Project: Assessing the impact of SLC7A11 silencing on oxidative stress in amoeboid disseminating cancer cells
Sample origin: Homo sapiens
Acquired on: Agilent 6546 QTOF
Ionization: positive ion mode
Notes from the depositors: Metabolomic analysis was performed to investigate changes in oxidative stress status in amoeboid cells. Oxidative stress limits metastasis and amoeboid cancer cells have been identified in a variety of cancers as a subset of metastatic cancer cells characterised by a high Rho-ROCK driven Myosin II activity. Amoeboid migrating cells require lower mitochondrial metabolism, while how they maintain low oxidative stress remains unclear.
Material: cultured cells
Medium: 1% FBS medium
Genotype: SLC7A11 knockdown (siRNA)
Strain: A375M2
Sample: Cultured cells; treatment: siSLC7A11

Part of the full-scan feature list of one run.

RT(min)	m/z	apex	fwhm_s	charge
3.43	771.891	5.3e3	8	-
3.43	410.024	5.1e3	5	-
3.45	545.951	2.1e4	7	1
3.45	1058.958	1.9e4	5	1
3.45	1080.939	1.8e4	5	1
3.45	1036.975	1.5e4	5	1
3.45	727.928	1.1e4	6	-
3.45	280.897	1.1e4	5	-
3.45	1102.926	9.5e3	5	1
3.45	749.909	8.9e3	7	1
3.45	1124.903	7.4e3	5	-
3.45	671.922	6.7e3	8	1
3.45	715.887	6.2e3	8	1
3.45	394.929	5.7e3	14	-
3.45	302.879	5.2e3	8	-
3.47	595.928	2.4e4	7	1
3.47	567.934	2.0e4	10	1
3.47	416.910	6.8e3	9	-
3.48	683.034	1.8e4	4	-
3.48	661.052	1.6e4	5	-
3.48	115.050	1.5e4	6	-
3.48	589.917	1.3e4	10	1
3.48	705.015	1.2e4	4	-
3.48	170.032	1.1e4	5	-
3.48	639.069	8.4e3	4	-
3.48	176.040	8.1e3	4	-
3.48	611.902	6.3e3	6	-
3.48	726.996	5.9e3	4	-
3.52	568.182	2.0e4	6	1
3.52	730.234	1.0e4	6	1
3.52	357.248	8.6e3	7	1
3.53	335.093	2.2e4	6	-
3.53	523.996	2.1e4	7	-
3.53	200.931	1.4e4	5	-
3.53	119.035	1.3e4	6	-
3.53	493.981	6.6e3	7	-
3.53	296.953	5.3e3	5	-
3.55	200.139	2.4e4	7	-
3.55	152.056	2.0e4	6	-
3.55	110.071	1.6e4	5	-
3.55	313.222	1.4e4	5	-
3.55	524.056	1.4e4	5	-
3.55	862.056	1.4e4	5	-
3.55	281.123	1.2e4	4	-
3.55	465.983	1.1e4	6	3
3.55	324.058	1.1e4	4	-
3.55	368.021	1.1e4	6	-
3.55	141.065	9.8e3	6	-
3.55	466.011	9.6e3	4	-
3.55	428.049	9.4e3	9	-
3.55	167.092	9.2e3	4	-
3.55	884.038	8.8e3	5	1
3.55	702.067	8.3e3	5	-
3.55	444.029	8.2e3	4	-
3.55	170.117	7.1e3	5	-
3.55	465.990	7.0e3	5	-
3.55	828.033	6.6e3	6	-
3.55	100.112	6.5e3	4	-
3.55	565.965	6.3e3	5	-
3.55	102.054	6.0e3	8	-
3.55	580.016	6.0e3	5	-
3.55	568.018	5.9e3	5	-
3.55	314.963	5.3e3	6	-
3.55	330.058	5.3e3	5	-
3.57	583.925	1.2e4	12	-
3.57	150.077	1.1e4	6	-
3.57	158.117	1.0e4	5	-
3.57	371.227	8.6e3	5	-
3.57	806.052	7.4e3	6	-
3.57	487.992	7.3e3	6	-
3.57	155.117	6.8e3	7	-
3.57	405.207	6.7e3	7	-
3.57	141.138	6.7e3	5	-
3.57	235.118	6.3e3	5	-
3.57	110.060	6.2e3	6	-
3.57	766.037	5.9e3	5	-
3.57	906.023	5.5e3	5	-
3.57	608.010	5.5e3	5	-
3.57	613.155	5.3e3	5	-
3.57	101.059	5.2e3	5	-
3.58	150.054	2.1e4	8	-
3.58	589.941	1.9e4	10	1
3.58	252.169	1.5e4	5	-
3.58	115.122	1.2e4	5	-
3.58	102.091	1.0e4	7	-
3.58	561.943	8.5e3	12	-
3.58	316.123	8.2e3	5	-
3.58	294.141	7.8e3	8	-
3.58	100.075	6.4e3	9	-
3.60	314.206	1.8e4	5	1
3.60	611.922	7.7e3	11	-
3.60	605.907	5.6e3	11	-
3.60	215.138	5.3e3	8	-
3.62	229.154	1.7e4	6	-
3.62	122.060	9.2e3	9	-
3.62	355.232	8.8e3	6	-
3.62	330.201	7.5e3	7	-
3.62	178.086	6.8e3	11	-
3.62	142.947	6.7e3	11	-
3.62	142.086	5.3e3	9	-
3.63	164.929	2.3e4	11	-
3.63	248.148	8.3e3	9	-
3.65	123.067	1.5e4	6	-
3.65	137.046	8.2e3	8	-
3.65	105.044	7.1e3	6	-
3.67	264.898	1.2e4	30	-
3.67	424.100	7.3e3	7	-
3.67	107.072	6.0e3	8	-
3.68	200.974	1.3e4	9	-
3.68	138.066	1.1e4	7	-
3.68	446.082	8.8e3	7	-
3.68	178.992	6.8e3	10	-
3.70	212.974	8.8e3	15	-
3.70	362.874	7.1e3	19	-
3.70	156.076	6.9e3	6	-
3.70	263.060	6.0e3	7	-
3.72	241.078	1.7e4	7	-
3.72	241.117	1.3e4	8	1
3.72	219.097	8.1e3	6	-
3.72	130.097	6.8e3	8	-
3.72	158.153	6.2e3	9	-
3.72	184.060	5.4e3	8	-
3.73	224.906	9.7e3	32	-
3.75	363.091	2.6e4	9	1
3.75	385.073	1.5e4	9	1
3.75	162.049	5.8e3	20	-
3.77	169.096	2.3e4	9	-
3.77	462.843	8.5e3	33	-
3.77	166.062	6.5e3	24	-
3.77	331.996	6.0e3	16	-
3.78	418.877	1.1e4	115	-
3.78	652.048	6.9e3	26	-
3.80	356.857	5.3e3	24	-
3.82	202.924	2.2e4	38	-
3.82	136.930	1.8e4	32	-
3.82	440.861	1.1e4	35	-
3.82	220.944	5.5e3	9	-
3.83	134.044	8.4e3	11	-
3.83	439.944	5.1e3	19	-
3.85	220.018	1.9e4	21	-
3.85	280.091	1.4e4	23	-
3.85	922.005	1.4e4	31	1
3.85	242.000	1.3e4	17	-
3.85	433.928	8.1e3	22	-
3.87	124.999	1.9e4	25	-
3.87	456.827	9.3e3	30	-
3.87	206.054	8.4e3	28	-
3.87	109.991	5.4e3	20	-
3.88	411.946	1.1e4	28	-
3.92	203.222	8.1e3	20	-
3.92	236.908	7.4e3	18	-
3.92	221.018	6.1e3	30	-
3.92	334.876	6.0e3	12	-
3.95	434.844	1.6e4	28	-
3.97	102.943	5.8e3	33	-
3.98	312.893	5.0e3	36	-
4.00	180.929	1.1e4	23	-
4.02	258.881	9.4e3	29	-
4.02	246.933	8.4e3	18	-
4.02	196.916	6.7e3	15	-
4.03	298.869	5.6e3	14	-
4.07	121.050	9.4e3	12	-
4.07	588.828	5.6e3	7	-
4.08	218.889	8.6e3	29	-
4.08	450.811	5.7e3	18	-
4.12	102.925	1.2e4	21	-
4.13	374.891	1.1e4	10	-
4.15	368.875	1.3e4	8	-
4.17	352.909	1.9e4	8	-
4.17	314.950	9.6e3	8	1
4.17	182.963	8.9e3	7	-
4.17	176.946	8.2e3	6	-
4.17	292.957	6.9e3	8	-
4.18	389.964	2.1e4	7	-
4.18	192.997	1.5e4	5	-
4.18	254.998	1.2e4	5	-
4.18	170.012	1.2e4	5	-
4.18	214.011	8.7e3	5	-
4.18	368.972	7.0e3	5	-
4.20	330.012	1.9e4	5	-
4.20	406.028	1.5e4	5	-
4.20	241.079	1.4e4	6	-
4.20	209.128	1.4e4	6	-
4.20	100.010	1.2e4	5	-
4.20	396.895	1.0e4	96	-
4.20	331.013	1.0e4	5	-
4.20	167.018	8.6e3	5	-
4.20	139.023	8.3e3	7	-
4.20	389.049	7.9e3	6	-
4.20	407.030	7.9e3	5	-
4.20	144.101	6.8e3	6	-
4.20	211.007	6.7e3	5	-
4.20	116.034	5.7e3	3	-
4.20	385.074	5.6e3	5	-
4.20	395.981	5.3e3	3	-
4.20	258.979	5.1e3	5	-
4.22	363.091	2.2e4	6	-
4.22	204.032	2.1e4	5	-
4.22	272.159	1.9e4	5	-
4.22	250.037	1.8e4	5	-
4.22	105.000	1.8e4	5	-
4.22	112.021	1.8e4	5	-
4.22	106.065	1.7e4	5	-
4.22	138.065	1.5e4	5	-
4.22	423.006	1.3e4	4	-
4.22	341.109	1.3e4	5	-
4.22	405.026	1.3e4	7	-
4.22	158.153	1.2e4	5	-
4.22	449.013	1.2e4	12	-
4.22	248.031	1.2e4	4	-
4.22	428.924	1.1e4	7	-
4.22	464.062	1.1e4	6	-
4.22	111.007	1.1e4	5	-
4.22	230.989	1.0e4	6	-
4.22	123.066	1.0e4	5	-
4.22	390.966	9.6e3	6	1
4.22	140.016	9.0e3	5	-
4.22	229.154	8.5e3	5	-
4.22	230.981	8.1e3	5	-
4.22	465.065	8.0e3	5	-
4.22	509.040	7.8e3	5	-
4.22	128.034	7.7e3	5	-
4.22	434.942	7.4e3	7	-
4.22	139.002	6.6e3	5	-
4.22	412.958	6.6e3	4	-
4.22	124.990	6.4e3	5	-
4.22	122.059	6.4e3	4	-
4.22	105.044	6.3e3	5	-
4.22	390.054	6.1e3	8	-
4.22	153.040	6.1e3	6	-
4.22	145.049	5.6e3	4	-
4.22	107.072	5.4e3	4	-
4.22	451.004	5.4e3	12	-
4.22	503.024	5.2e3	5	-
4.22	154.034	5.2e3	9	-
4.23	470.994	1.7e4	9	1
4.23	272.019	1.7e4	5	-
4.23	523.110	1.7e4	6	1
4.23	100.039	8.3e3	16	-
4.23	156.076	8.2e3	5	-
4.23	110.071	7.6e3	6	-
4.23	158.026	7.3e3	5	-
4.23	545.093	6.5e3	7	1
4.23	209.058	6.5e3	12	-
4.23	228.029	6.0e3	5	-
4.23	183.112	5.9e3	12	-
4.23	721.054	5.5e3	6	-
4.23	424.101	5.2e3	6	-
4.25	539.077	1.6e4	6	-
4.25	449.008	1.5e4	10	-
4.25	284.006	1.5e4	5	-
4.25	492.977	1.4e4	12	1
4.25	311.006	1.1e4	9	-
4.25	567.076	1.1e4	7	-
4.25	715.038	7.8e3	7	1
4.25	514.959	6.7e3	13	-
4.25	561.058	6.2e3	7	-
4.25	370.102	5.6e3	24	-
4.27	486.960	2.1e4	11	-
4.27	167.996	1.9e4	7	-
4.27	449.002	1.3e4	14	1
4.27	508.943	7.7e3	15	-
4.27	257.055	7.4e3	7	-
4.27	259.073	6.6e3	12	-
4.27	235.074	6.3e3	11	-
4.27	501.129	5.6e3	7	-
4.27	403.081	5.5e3	4	-
4.28	418.057	2.2e4	6	1
4.28	121.991	1.5e4	7	-
4.28	140.001	1.3e4	7	-
4.28	365.941	1.3e4	6	-
4.28	402.079	1.2e4	6	-
4.28	174.013	1.2e4	5	-
4.28	450.991	7.7e3	13	-
4.28	640.941	7.7e3	13	-
4.28	489.094	7.1e3	8	1
4.28	214.002	7.1e3	15	-
4.28	662.920	7.0e3	14	-
4.28	502.926	6.7e3	15	-
4.28	678.888	5.9e3	12	-
4.28	473.001	5.5e3	5	-
4.28	116.070	5.4e3	13	-
4.28	124.024	5.1e3	6	-
4.30	414.996	2.0e4	16	1
4.30	348.121	1.3e4	31	-
4.30	215.102	1.1e4	13	-
4.30	327.981	9.2e3	6	-
4.30	275.034	7.1e3	13	-
4.30	173.091	6.5e3	15	-
4.30	381.906	5.9e3	5	-
4.30	684.905	5.8e3	12	-
4.30	113.078	5.6e3	14	-
4.30	427.032	5.2e3	11	-
4.32	245.050	1.8e4	15	1
4.32	143.081	1.2e4	18	-
4.32	127.062	8.7e3	5	-
4.32	153.102	8.5e3	17	-
4.32	452.943	5.4e3	12	-
4.32	280.090	5.1e3	19	-
4.33	143.117	1.0e4	16	-
4.33	436.977	9.9e3	15	-
4.33	237.083	7.8e3	14	-
4.33	130.097	6.5e3	11	-
4.33	213.068	5.4e3	12	-
4.35	241.117	1.1e4	13	-
4.35	239.033	1.0e4	14	-
4.35	239.041	8.6e3	17	-
4.35	202.089	7.3e3	9	-
4.38	101.070	1.2e4	13	-
4.38	127.086	8.1e3	15	-
4.40	535.985	1.5e4	18	-
4.40	322.075	1.4e4	15	1
4.40	194.044	6.9e3	14	-
4.42	366.039	1.3e4	14	-
4.42	258.059	5.1e3	20	-
4.43	453.317	1.0e4	15	1
4.43	557.966	6.1e3	15	-
4.43	304.065	5.1e3	16	-
4.47	360.024	8.4e3	15	-
4.50	212.053	1.5e4	16	-
4.52	626.767	5.5e3	9	-
4.58	450.810	7.0e3	17	-
4.60	327.078	2.2e4	25	-
4.67	218.889	1.1e4	158	-
4.68	236.909	5.9e3	58	-
4.68	200.937	5.5e3	149	-
4.74	456.826	9.8e3	171	-
4.74	632.787	6.9e3	158	-
4.74	264.898	5.3e3	45	-
4.75	140.950	1.3e4	157	-
4.75	398.873	6.9e3	178	-
4.77	298.869	1.2e4	32	-
4.79	648.753	5.7e3	30	-
4.80	258.881	9.0e3	41	-
4.82	230.889	8.8e3	151	-
4.87	959.961	6.3e3	33	-
4.89	212.879	6.3e3	56	-
4.92	396.886	8.2e3	14	-
4.94	654.767	5.4e3	67	-
4.97	484.275	1.9e4	5	1
4.97	136.061	1.7e4	6	-
4.97	348.069	1.0e4	6	-
4.97	112.050	6.9e3	13	-
4.99	340.268	6.6e3	6	-
4.99	152.056	5.7e3	7	-
5.00	253.078	2.4e4	39	-
5.00	128.070	6.2e3	51	-
5.02	326.930	1.1e4	8	-
5.02	280.089	5.6e3	17	-
5.04	218.939	1.9e4	146	-
5.04	304.949	1.4e4	8	-
5.04	128.985	8.4e3	8	-
5.04	288.971	8.0e3	8	-
5.04	348.912	5.8e3	9	-
5.04	100.990	5.3e3	6	-
5.05	342.895	1.1e4	9	-
5.07	231.096	1.5e4	40	-
5.07	166.057	1.3e4	22	-
5.09	198.036	1.8e4	7	-
5.09	389.965	1.2e4	8	-
5.09	185.100	6.6e3	45	-
5.09	411.945	6.0e3	7	-
5.10	118.065	1.5e4	24	-
5.10	105.044	1.5e4	28	-
5.10	524.190	9.5e3	16	1
5.10	204.062	8.9e3	23	-
5.12	107.049	2.0e4	23	1
5.12	117.057	6.7e3	24	-
5.14	103.054	1.5e4	20	-
5.14	395.991	1.0e4	24	1
5.15	137.059	1.4e4	20	-
5.17	109.064	1.3e4	23	-
5.17	119.056	8.8e3	27	-
5.17	417.971	5.6e3	21	-
5.19	150.056	1.2e4	16	-
5.19	226.044	5.8e3	19	-
5.19	120.953	5.1e3	15	-
5.20	145.049	5.6e3	11	-
5.24	102.943	7.0e3	152	-
5.25	209.127	1.0e4	17	-
5.29	272.159	1.8e4	14	-
5.29	133.031	1.3e4	12	1
5.29	102.054	7.5e3	17	-
5.30	922.006	1.4e4	150	-
5.32	104.052	7.6e3	12	-
5.34	610.805	9.3e3	171	-
5.34	314.950	8.3e3	12	1
5.34	270.975	5.5e3	11	-
5.35	154.964	2.4e4	11	1
5.35	110.975	2.3e4	13	-
5.35	352.907	1.6e4	13	-
5.35	374.915	8.5e3	142	-
5.35	136.024	7.6e3	12	-
5.35	252.864	6.5e3	101	-
5.35	590.802	5.1e3	72	-
5.37	368.875	1.8e4	16	-
5.37	390.857	5.2e3	12	-
5.39	396.883	7.9e3	33	-
5.39	270.874	5.7e3	18	-
5.42	376.892	1.2e4	225	-
